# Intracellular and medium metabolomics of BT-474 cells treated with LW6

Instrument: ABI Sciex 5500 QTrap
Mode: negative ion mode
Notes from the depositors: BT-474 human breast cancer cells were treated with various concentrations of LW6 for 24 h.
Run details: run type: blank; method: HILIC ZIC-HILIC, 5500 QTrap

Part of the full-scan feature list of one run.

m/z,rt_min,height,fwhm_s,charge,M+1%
253.217,0.77,9.0e2,10,-,-
227.202,0.87,2.1e3,4,-,-
93.035,1.16,4.0e2,12,-,-
269.249,1.32,3.9e3,11,-,-
78.960,1.33,2.4e2,6,-,-
255.230,1.37,2.6e4,29,-,-
253.217,1.37,7.1e3,7,-,-
143.108,1.48,1.3e5,8,-,-
227.202,1.50,4.5e3,19,-,-
253.217,1.92,1.1e3,12,-,-
87.009,2.30,9.9e2,4,-,-
59.014,2.60,9.1e5,120,-,-
44.998,2.79,1.5e6,119,-,-
73.030,2.81,2.5e5,8,-,-
88.052,2.81,4.3e4,9,-,-
87.009,2.81,4.9e2,24,-,-
87.009,3.53,4.9e2,12,-,-
78.960,3.85,3.1e2,13,-,-
147.045,3.96,2.7e2,19,-,-
147.045,4.30,4.1e2,7,-,-
147.045,4.37,4.1e2,7,-,-
78.960,4.68,3.7e2,7,-,-
88.040,4.74,9.4e3,102,-,-
120.012,5.18,4.3e4,4,-,-
79.957,5.67,1.0e3,6,-,-
79.957,5.96,1.4e3,10,-,-
128.035,6.08,2.8e2,10,-,-
102.056,6.19,3.7e3,5,-,-
120.012,6.21,8.6e4,4,-,-
88.040,6.27,7.0e3,6,-,-
88.040,6.38,6.4e3,11,-,-
79.957,6.41,2.2e3,10,-,-
99.009,6.45,3.1e3,17,-,-
128.035,6.51,5.5e2,17,-,-
73.033,6.58,1.3e4,181,-,-
88.040,6.58,6.3e3,5,-,-
88.040,6.73,7.9e3,5,-,-
71.014,6.75,6.8e3,8,-,-
71.014,6.83,7.6e3,3,-,-
88.040,6.83,5.3e3,5,-,-
